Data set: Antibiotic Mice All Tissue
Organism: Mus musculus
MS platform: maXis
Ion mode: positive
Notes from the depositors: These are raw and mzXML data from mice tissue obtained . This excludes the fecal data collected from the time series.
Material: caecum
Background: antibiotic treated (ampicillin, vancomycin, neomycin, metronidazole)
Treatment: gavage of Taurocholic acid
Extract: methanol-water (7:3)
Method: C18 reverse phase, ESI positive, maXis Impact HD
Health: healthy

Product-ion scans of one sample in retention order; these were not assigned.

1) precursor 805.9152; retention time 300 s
<mz>303.1668 401.1687 232.1306 500.2409 330.1300 175.1067 402.1744 717.3307 302.1394 118.0878</mz>
<abundance>1000 800 687 554 504 392 217 209 186 182</abundance>

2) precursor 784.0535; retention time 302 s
<mz>316.1522 201.1250 173.1295 317.1546 480.2249 318.1549 202.1309 159.0894 778.4007 205.1150</mz>
<abundance>1000 870 722 260 152 138 125 116 110 107</abundance>

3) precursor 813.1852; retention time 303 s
<mz>251.1029 364.1899 439.3579 223.1053 421.3475 310.2101 316.1554 136.0787 458.3768 440.3666</mz>
<abundance>1000 775 706 376 275 236 209 199 191 187</abundance>

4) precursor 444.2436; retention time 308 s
<mz>138.0902 251.1728 207.1413 122.0585 129.1004 444.2451 120.0783 140.1019 145.0264 208.1429</mz>
<abundance>1000 313 181 154 128 119 111 103 86 70</abundance>

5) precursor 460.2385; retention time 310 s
<mz>120.0800 116.0674 156.1362 170.1138 130.0596 313.1881 165.0931 124.1105 112.1130 145.0995</mz>
<abundance>1000 174 153 103 85 72 71 71 68 67</abundance>

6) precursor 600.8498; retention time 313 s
<mz>244.0887 187.0702 357.1786 329.1750 547.3185 311.1637 187.1061 242.1447 428.2083 86.0970</mz>
<abundance>1000 549 489 463 368 350 251 244 220 188</abundance>

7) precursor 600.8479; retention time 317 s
<mz>244.0896 329.1754 311.1688 357.1696 187.0698 547.3168 428.2104 278.1501 391.2323 355.2295</mz>
<abundance>1000 809 651 612 581 554 450 376 370 291</abundance>

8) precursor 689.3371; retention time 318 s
<mz>462.2631 319.2398 337.2494 192.0637 129.1021 227.1380 463.2684 126.0198 136.0755 209.1317</mz>
<abundance>1000 297 271 262 182 157 141 124 118 118</abundance>

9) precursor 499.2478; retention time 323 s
<mz>123.0429 305.2072 147.0406 306.2087 277.2129 189.0520 124.0459 353.2100 163.0748 342.2099</mz>
<abundance>1000 866 548 303 215 160 147 135 89 72</abundance>

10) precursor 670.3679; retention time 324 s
<mz>494.3414 495.3408 333.2367 435.2686 670.3772 334.2376 86.0950 317.1259 147.0398 123.0432</mz>
<abundance>1000 355 263 189 143 64 62 58 52 49</abundance>

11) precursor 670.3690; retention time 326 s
<mz>494.3443 495.3475 333.2382 435.2656 670.3765 129.1020 212.1032 123.0415 334.2415 329.1386</mz>
<abundance>1000 370 262 203 191 86 83 83 79 61</abundance>

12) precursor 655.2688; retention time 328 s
<mz>655.2714 159.0890 461.2658 147.1112 110.0710 173.1244 130.0617 136.0730 173.0918 203.1007</mz>
<abundance>1000 67 53 52 42 39 38 38 38 33</abundance>

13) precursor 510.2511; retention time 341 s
<mz>510.2550 413.2031 414.2029 300.1196 136.0757 254.1105 251.1388 138.0524 301.1168 110.0692</mz>
<abundance>1000 638 205 172 170 131 121 113 111 102</abundance>

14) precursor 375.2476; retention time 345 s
<mz>151.0748 177.0876 123.0830 191.1015 228.0449 176.0765 135.1152 152.0751 205.1236 135.0728</mz>
<abundance>1000 188 173 152 148 127 118 104 95 90</abundance>

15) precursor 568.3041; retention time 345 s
<mz>151.0742 191.1039 175.0733 152.0790 205.1195 226.0821 141.0162 217.0716 177.0843 231.1342</mz>
<abundance>1000 477 218 184 172 113 109 107 101 98</abundance>

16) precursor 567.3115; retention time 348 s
<mz>226.0830 198.0881 227.0879 229.1598 339.1678 136.0723 116.0698 311.1720 321.1658 120.0803</mz>
<abundance>1000 552 166 86 85 66 61 54 49 46</abundance>

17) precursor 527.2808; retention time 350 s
<mz>123.0434 333.2382 147.0433 334.2413 305.2407 137.0600 124.0478 189.0502 177.0865 357.2471</mz>
<abundance>1000 724 559 271 249 174 161 159 112 112</abundance>

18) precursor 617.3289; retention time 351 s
<mz>151.0724 191.1040 175.0763 217.0847 86.0966 199.0159 615.1893 439.3156 615.3458 215.0796</mz>
<abundance>1000 921 794 660 557 522 518 514 502 462</abundance>

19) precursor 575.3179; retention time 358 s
<mz>271.1767 299.1711 399.2472 319.1804 272.1813 206.0992 400.2506 159.1058 320.1873 158.0948</mz>
<abundance>1000 432 230 215 165 126 105 88 84 78</abundance>

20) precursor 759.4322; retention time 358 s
<mz>475.1663 477.2671 233.1444 299.1354 478.2699 476.1698 477.1703 244.0876 245.1238 246.1232</mz>
<abundance>1000 385 234 164 141 139 103 83 83 73</abundance>

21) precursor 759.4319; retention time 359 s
<mz>477.2656 475.1683 476.1620 346.1733 233.1471 478.2635 299.1346 245.1241 217.1328 201.1250</mz>
<abundance>1000 636 274 250 243 223 222 218 118 117</abundance>

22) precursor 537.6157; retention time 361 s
<mz>201.1216 136.0732 217.0782 129.1020 380.1434 229.1186 279.0957 518.2836 184.0932 183.1114</mz>
<abundance>1000 294 169 159 145 129 98 92 85 78</abundance>

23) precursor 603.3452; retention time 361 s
<mz>151.0740 191.1036 175.0716 205.1172 327.0969 217.0807 152.0750 141.0170 153.1258 129.1032</mz>
<abundance>1000 222 170 137 113 104 93 91 78 75</abundance>

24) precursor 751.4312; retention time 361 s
<mz>437.1885 438.1937 120.0791 110.0710 183.1469 129.1034 440.1979 243.1272 227.0980 242.1525</mz>
<abundance>1000 302 111 87 72 62 59 54 49 49</abundance>

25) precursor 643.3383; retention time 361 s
<mz>467.3080 468.3134 643.3385 175.0668 151.0725 209.0881 201.1210 469.3266 283.0171 247.0863</mz>
<abundance>1000 233 168 64 60 59 57 56 51 49</abundance>

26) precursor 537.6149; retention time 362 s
<mz>201.1200 136.0752 380.1398 229.1131 175.1179 202.1230 283.1750 405.2095 120.0809 518.2972</mz>
<abundance>1000 368 176 131 123 116 96 93 85 82</abundance>

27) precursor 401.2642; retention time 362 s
<mz>151.0740 191.1073 177.0862 123.0814 133.1039 135.0775 123.0510 175.1189 77.0418 213.1546</mz>
<abundance>1000 147 124 101 101 98 94 93 80 73</abundance>

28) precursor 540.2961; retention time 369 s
<mz>201.1210 184.0687 481.2287 189.0841 136.0746 175.1163 104.1048 380.1408 518.2864 202.1249</mz>
<abundance>1000 613 356 188 172 161 155 122 101 87</abundance>

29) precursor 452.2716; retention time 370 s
<mz>311.2522 280.2603 312.2531 98.9823 121.0990 135.1135 237.2028 83.0870 105.0686 97.0968</mz>
<abundance>1000 255 190 147 124 118 68 65 59 57</abundance>

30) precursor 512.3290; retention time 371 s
<mz>184.0706 104.1042 255.1461 125.0038 110.0740 159.0734 283.1278 187.0876 311.2450 105.1108</mz>
<abundance>1000 218 175 152 82 63 59 52 52 51</abundance>

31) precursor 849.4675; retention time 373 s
<mz>480.2444 481.2461 315.1674 229.1515 734.4056 428.2486 412.2212 847.5144 621.3351 227.1716</mz>
<abundance>1000 290 242 202 166 164 129 118 115 102</abundance>

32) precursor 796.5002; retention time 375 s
<mz>516.3007 457.2272 104.1061 458.2304 517.3068 105.1115 86.0942 184.0727 518.2993 136.0730</mz>
<abundance>1000 291 284 204 184 41 38 35 29 24</abundance>

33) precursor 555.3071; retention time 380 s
<mz>361.2705 123.0431 147.0419 333.2755 362.2790 385.2672 124.0460 386.2699 426.2704 161.0572</mz>
<abundance>1000 771 502 223 215 192 140 99 98 96</abundance>

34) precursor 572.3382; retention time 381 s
<mz>361.2703 379.2784 385.2716 313.2697 132.1005 362.2869 380.2816 361.1996 314.2671 381.2786</mz>
<abundance>1000 503 249 236 164 128 127 120 116 97</abundance>

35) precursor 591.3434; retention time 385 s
<mz>335.2069 222.1239 188.1399 363.2037 336.2153 364.2013 335.1617 531.2399 223.1234 229.1507</mz>
<abundance>1000 644 441 382 220 177 107 93 87 81</abundance>

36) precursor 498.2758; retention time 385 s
<mz>313.2695 98.9834 314.2695 155.0079 173.0181 326.2609 239.2350 184.0721 106.0517 95.0854</mz>
<abundance>1000 267 224 175 122 95 94 79 69 68</abundance>

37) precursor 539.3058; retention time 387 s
<mz>483.2399 104.1061 146.9792 337.2670 484.2422 184.0688 502.3172 201.1202 473.1840 240.0989</mz>
<abundance>1000 491 93 56 51 50 39 24 22 20</abundance>

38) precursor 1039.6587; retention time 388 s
<mz>520.3335 521.3351 1039.6617 542.3185 104.1053 522.3356 544.3287 623.4306 483.2412 313.2711</mz>
<abundance>1000 261 189 85 63 62 41 39 29 27</abundance>

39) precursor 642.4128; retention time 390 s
<mz>151.0734 175.0732 152.0789 191.1060 129.1015 217.0894 123.0728 431.3432 413.3391 165.0901</mz>
<abundance>1000 196 137 83 64 59 57 54 50 47</abundance>

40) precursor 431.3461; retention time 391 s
<mz>151.0733 152.0744 189.0557 172.0644 191.1046 254.2490 84.0830 149.0541 178.0992 237.0892</mz>
<abundance>1000 190 127 106 84 79 76 76 76 75</abundance>

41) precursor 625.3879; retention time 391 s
<mz>622.0220 623.0261 151.0731 540.0023 175.0736 477.9890 558.0084 541.0009 413.9768 393.9615</mz>
<abundance>1000 338 259 148 75 73 63 46 44 42</abundance>

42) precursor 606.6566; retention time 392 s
<mz>291.0825 175.0730 151.0737 247.0950 219.1309 217.0846 201.1181 191.1025 431.3477 184.0681</mz>
<abundance>1000 620 333 310 239 174 171 156 152 151</abundance>

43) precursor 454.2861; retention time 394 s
<mz>313.2676 282.2733 314.2723 98.9835 155.0068 109.1017 283.2755 95.0841 173.0151 257.2460</mz>
<abundance>1000 253 190 70 64 43 41 39 35 28</abundance>

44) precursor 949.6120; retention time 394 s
<mz>184.0702 496.3326 497.3376 185.0743 498.3363 478.3253</mz>
<abundance>1000 892 201 65 54 23</abundance>

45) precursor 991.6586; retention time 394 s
<mz>184.0706 496.3333 497.3364 991.6618 498.3355 518.3176 454.2899 185.0722 313.2694 198.0892</mz>
<abundance>1000 960 254 154 58 39 32 29 23 22</abundance>

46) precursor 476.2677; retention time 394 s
<mz>433.2283 313.2688 195.0053 434.2250 176.9890 314.2690 194.9744 415.2187 308.9438 353.2617</mz>
<abundance>1000 728 282 198 156 133 128 123 115 106</abundance>

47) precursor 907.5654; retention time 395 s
<mz>454.2861 313.2687 455.2925 436.2762 314.2727 437.2769 393.2351 282.2773 456.2918 455.2444</mz>
<abundance>1000 488 287 235 92 73 43 39 34 21</abundance>

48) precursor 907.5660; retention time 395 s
<mz>454.2849 313.2697 436.2767 455.2895 314.2697 216.0591 437.2804 393.2367 456.2946 282.2731</mz>
<abundance>1000 620 258 250 132 78 54 46 36 32</abundance>

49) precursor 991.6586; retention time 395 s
<mz>184.0701 496.3350 497.3345 991.6555 454.2855 518.3164 313.2618 496.2733 507.2594 185.0684</mz>
<abundance>1000 879 285 209 105 93 73 63 62 57</abundance>

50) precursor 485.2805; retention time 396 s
<mz>313.2679 314.2718 98.9835 155.0093 173.0185 239.2320 123.1143 310.2659 264.2702 95.0849</mz>
<abundance>1000 353 323 300 78 62 50 48 46 39</abundance>

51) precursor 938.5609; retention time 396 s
<mz>454.2855 313.2684 436.2738 455.2897 314.2716 184.0694 454.2280 496.3368 456.2922 393.2323</mz>
<abundance>1000 648 325 294 211 94 89 86 76 76</abundance>

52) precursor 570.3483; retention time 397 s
<mz>184.0707 104.1060 185.0725 124.9976 123.0437 375.2842 570.3498 86.0971 146.9793 147.0412</mz>
<abundance>1000 266 102 53 52 52 46 34 34 29</abundance>

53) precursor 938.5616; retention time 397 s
<mz>454.2893 313.2682 436.2755 455.2935 314.2760 216.0560 393.2296 437.2773 198.0434 340.2855</mz>
<abundance>1000 599 316 274 182 119 101 79 64 64</abundance>

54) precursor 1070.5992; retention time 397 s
<mz>454.2856 313.2696 436.2738 455.2929 339.2786 314.2712 450.2885 462.2862 496.3239 184.0655</mz>
<abundance>1000 297 190 186 111 107 84 67 59 58</abundance>

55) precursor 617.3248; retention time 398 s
<mz>151.0737 175.0731 191.1041 217.0831 291.0811 205.1193 247.0934 165.0900 123.0429 161.1296</mz>
<abundance>1000 447 438 358 254 231 218 143 136 103</abundance>

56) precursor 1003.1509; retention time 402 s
<mz>496.3310 991.6602 518.3105 497.3344 992.6569 993.6541 519.3109 104.1078 498.3342 992.5682</mz>
<abundance>1000 570 453 363 314 96 84 58 45 41</abundance>

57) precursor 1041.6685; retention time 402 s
<mz>496.3316 546.3462 104.1055 1041.6732 497.3337 547.3442 518.3148 184.0675 519.3187 478.3181</mz>
<abundance>1000 824 279 270 242 214 189 74 65 40</abundance>

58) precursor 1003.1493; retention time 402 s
<mz>496.3324 518.3165 497.3357 991.6631 519.3155 480.2976 522.3421 992.6883 992.6412 184.0686</mz>
<abundance>1000 398 220 211 163 100 92 89 85 67</abundance>

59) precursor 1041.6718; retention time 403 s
<mz>496.3301 546.3426 104.1070 518.3238 497.3357 544.3318 519.3201 184.0664 480.3139 498.3117</mz>
<abundance>1000 393 291 260 229 202 198 138 109 101</abundance>

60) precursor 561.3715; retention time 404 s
<mz>141.0163 385.3382 215.1803 149.1298 189.1564 121.1000 257.2158 203.1703 289.2530 131.0327</mz>
<abundance>1000 228 202 170 164 142 135 128 127 123</abundance>
